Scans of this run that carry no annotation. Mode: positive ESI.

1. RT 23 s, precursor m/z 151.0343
MZ	height
66.0180	42
67.0192	8
68.9812	75
69.9824	9
70.9790	7
82.0127	16
86.9918	16
89.0960	31
96.9881	23
105.0025	8
110.0082	100
111.0102	7
112.0057	8
128.0172	24

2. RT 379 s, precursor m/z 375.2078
MZ	height
90.0353	4
130.0292	3
132.0783	4
147.0918	4
164.0542	3
205.0784	5
221.1096	15
222.1129	5
245.1107	3
375.2107	100

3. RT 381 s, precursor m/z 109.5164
MZ	height
55.9333	11
57.9339	82
59.9295	33
72.9367	11
77.9974	18
78.9980	69
79.9961	15
83.9958	25
87.0029	41
88.0035	100
89.0012	36
93.0013	10
97.0085	45
98.0012	22

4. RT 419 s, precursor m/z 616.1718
MZ	height
86.0961	4
497.1492	3
498.1497	9
499.1503	3
557.1631	38
558.1673	20
559.1694	6
614.1818	6
616.1772	100

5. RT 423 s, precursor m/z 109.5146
MZ	height
55.9334	11
57.9339	84
59.9294	39
77.9979	17
78.9981	70
79.9960	23
83.9961	24
87.0033	23
88.0033	100
89.0011	34
93.0015	10
97.0084	40
98.0003	35
98.9966	11

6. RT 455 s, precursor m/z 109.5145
MZ	height
57.9339	75
59.9292	31
78.9981	68
79.9958	19
83.9960	28
84.9938	8
87.0031	12
88.0034	100
89.0013	33
93.0009	10
97.0086	41
98.0001	26
98.9603	8
98.9969	8

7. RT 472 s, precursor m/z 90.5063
MZ	height
55.9334	6
57.9339	100
59.9292	39
61.9275	7
71.9388	7
72.9378	6
74.9967	13
78.9976	7
79.9955	7
81.9361	7
83.9972	9
84.9452	6
88.0034	32
89.0021	9

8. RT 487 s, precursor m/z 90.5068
MZ	height
54.9369	7
55.9334	10
57.9338	100
59.9293	36
61.9268	8
65.9921	7
70.9888	11
76.9316	7
78.9985	24
79.9963	7
80.9391	6
83.9979	10
86.9405	6
88.0032	24

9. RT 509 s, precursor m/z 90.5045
MZ	height
55.9338	7
57.9339	100
59.9296	48
61.9275	5
65.9918	6
78.9985	18
83.9359	6
84.9449	6
84.9924	8
88.0038	22

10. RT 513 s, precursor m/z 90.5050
MZ	height
55.9333	8
57.9339	100
59.9296	45
61.9268	6
65.9913	7
71.9383	5
72.9367	6
74.9363	6
74.9972	5
78.9981	23
84.9447	6
85.9916	5
88.0037	23
89.0009	13

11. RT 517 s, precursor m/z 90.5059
MZ	height
54.9364	4
55.9330	8
57.9339	100
59.9293	29
61.9268	5
65.9915	7
70.9899	7
71.9392	6
78.9989	7
79.9946	5
81.9378	4
83.9382	6
84.9453	4
88.0035	30

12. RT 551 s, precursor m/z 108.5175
MZ	height
57.9339	74
59.9292	9
69.9929	5
78.9981	70
79.9961	7
83.9962	28
88.0034	100
89.0013	10
93.0012	9
97.0086	38
97.9995	24
98.9609	7
98.9970	4
106.0139	7

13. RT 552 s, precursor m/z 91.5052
MZ	height
55.9333	6
57.9339	100
59.9290	58
70.9895	9
71.0272	10
71.9381	6
74.9959	5
78.9981	13
79.9964	8
80.9391	7
84.9447	5
88.0033	21
89.9916	4

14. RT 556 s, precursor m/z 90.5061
MZ	height
54.9372	7
57.9341	100
59.9293	50
61.9270	7
65.9897	6
70.9888	10
74.9361	5
78.9988	9
84.0027	8
84.9457	12
88.0036	29
89.0009	7

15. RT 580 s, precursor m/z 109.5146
MZ	height
57.9339	77
59.9294	26
78.9981	69
79.9956	19
83.9960	28
84.9940	10
88.0034	100
89.0014	38
93.0015	10
97.0084	38
98.0002	26
98.9599	5
98.9968	5
106.0141	5

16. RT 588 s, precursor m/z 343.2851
MZ	height
67.0538	6
75.0259	9
77.0369	8
105.0323	93
106.0367	9
124.9995	6
163.0739	100
164.0779	16
184.0721	17
250.2548	6
286.2207	5

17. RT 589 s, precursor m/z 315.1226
MZ	height
77.0378	13
105.0325	73
106.0359	7
149.0587	100
150.0594	4

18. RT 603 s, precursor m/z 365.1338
MZ	height
105.0341	4
184.0719	11
243.1006	4
365.1358	100

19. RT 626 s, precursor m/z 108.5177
MZ	height
57.9340	79
59.9294	6
78.9981	62
79.9962	7
83.9961	17
84.9444	4
88.0034	100
89.0012	10
93.0008	12
97.0086	53
97.9540	3
97.9994	30
98.9601	8
106.0137	7

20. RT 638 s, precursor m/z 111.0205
MZ	height
57.9339	85
59.9293	31
78.9980	69
79.9961	21
83.9961	24
84.9936	9
88.0032	100
89.0014	34
93.0012	11
97.0090	38
98.0009	26
98.9601	9
98.9970	8
106.0141	11

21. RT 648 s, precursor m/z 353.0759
MZ	height
55.0528	3
57.0687	4
59.0305	4
71.0720	3
82.0634	4
86.0954	14
95.0845	5
98.9843	6
124.9996	11
184.0726	100
185.0768	5
256.2625	3
264.2664	41
265.2694	7

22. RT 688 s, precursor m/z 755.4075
MZ	height
146.9816	3
184.0723	22
337.1038	100
338.1074	14

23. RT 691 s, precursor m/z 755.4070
MZ	height
184.0728	19
337.1037	100
338.1085	21
441.2959	3

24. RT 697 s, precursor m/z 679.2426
MZ	height
337.1046	55
338.1069	11
365.1360	100
366.1400	21
677.4431	4

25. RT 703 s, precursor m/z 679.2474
MZ	height
337.1045	51
338.1076	10
365.1357	100
366.1384	20

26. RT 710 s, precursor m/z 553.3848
MZ	height
57.0696	4
263.1923	2
313.1818	18
314.1747	2
550.6293	2
551.3593	4
551.6272	3
553.3903	100

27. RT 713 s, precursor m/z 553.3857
MZ	height
313.1797	16
314.1810	3
337.1084	2
550.6234	3
551.3519	3
551.6295	3
553.3904	100

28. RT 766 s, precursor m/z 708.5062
MZ	height
46.0641	5
365.1365	100
366.1405	27
439.2043	14
495.2668	52
496.2709	15
551.3293	20
552.3300	10
607.3911	10
608.3982	4
663.4550	28
664.4600	15
708.5143	61

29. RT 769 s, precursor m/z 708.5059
MZ	height
243.0978	5
365.1360	100
366.1381	20
439.2018	11
495.2659	37
496.2682	18
551.3281	31
552.3311	13
607.3907	8
608.3965	4
663.4559	25
664.4561	8
665.4618	4
708.5125	59

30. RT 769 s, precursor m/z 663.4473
MZ	height
147.1132	5
319.0576	4
327.0797	5
383.1404	19
439.2046	43
440.2066	18
495.2664	96
496.2690	34
497.2731	4
551.3287	16
607.3926	30
608.3931	9
663.4565	100

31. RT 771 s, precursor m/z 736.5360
MZ	height
69.0428	5
74.0956	86
99.0791	4
184.0723	100
185.0750	5
734.5690	9
736.5438	19

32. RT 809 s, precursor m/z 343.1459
MZ	height
77.0377	5
78.0417	6
105.0327	100
106.0376	6
163.0741	81
164.0802	16
298.2700	5

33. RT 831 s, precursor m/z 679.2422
MZ	height
337.1042	49
338.1068	10
365.1358	100
366.1397	18

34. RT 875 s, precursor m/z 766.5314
MZ	height
81.0689	22
93.0690	21
95.0848	40
109.1001	21
121.1003	21
133.1003	21
184.0726	62
339.2890	49
623.5051	33
625.5207	79
626.5256	30
627.5341	22
764.5248	41
766.5399	100

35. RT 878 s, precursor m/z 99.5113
MZ	height
57.9338	100
59.9296	54
61.9255	9
74.9370	23
78.9976	38
79.9963	8
83.9962	17
84.9447	7
84.9938	8
88.0034	65
89.0006	21
93.0008	11
97.0086	24
98.0023	14

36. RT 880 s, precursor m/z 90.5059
MZ	height
57.9339	100
59.9295	34
61.9270	5
65.9914	5
74.9365	4
78.9982	16
79.9965	5
83.9365	7
83.9956	5
84.9446	6
84.9937	5
88.0030	20
89.0016	7

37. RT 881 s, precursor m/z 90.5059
MZ	height
54.9367	4
57.9339	100
59.9292	35
65.9917	5
71.9396	5
74.9363	4
74.9966	5
78.9980	18
79.9960	6
83.9373	5
83.9969	5
84.9444	7
88.0036	31
89.0011	10

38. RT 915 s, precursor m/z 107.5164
MZ	height
53.9381	3
55.9334	39
68.9925	13
72.9360	26
76.9997	7
77.9977	79
81.9364	28
82.9956	32
86.0055	9
87.0029	100
96.0084	18
96.9989	8
99.9470	13

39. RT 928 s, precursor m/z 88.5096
MZ	height
53.9384	5
55.9335	100
56.9336	5
57.9335	11
66.9906	4
70.9410	4
71.9891	3
72.9359	65
74.9973	4
77.9985	17
79.9409	4
81.9366	54
82.9950	8
87.0031	40

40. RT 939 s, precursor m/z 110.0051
MZ	height
55.9334	30
57.9342	11
68.9930	13
72.9361	25
77.9979	71
78.9979	6
81.9365	21
82.9956	24
86.0054	7
87.0031	100
88.0034	14
89.0016	6
96.0083	17
99.9473	11

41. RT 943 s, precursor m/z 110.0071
MZ	height
55.9335	31
57.9338	8
68.9928	11
72.9362	21
77.9977	68
78.9985	10
81.9363	25
82.9958	33
86.0058	8
87.0031	100
88.0035	19
96.0086	15
97.0070	8
99.9470	8

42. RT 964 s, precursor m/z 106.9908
MZ	height
55.9334	17
68.9929	22
72.9358	9
76.9987	7
77.9979	38
79.9410	8
81.9359	16
82.9963	18
86.0051	8
87.0034	100
95.0093	7
96.0086	21
96.9985	10
99.9472	11

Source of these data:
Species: Mus musculus
Instrument: impact II
Run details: method: reversed-phase C18, positive mode, Impact II QTOF; material: erythrocytes
Dataset: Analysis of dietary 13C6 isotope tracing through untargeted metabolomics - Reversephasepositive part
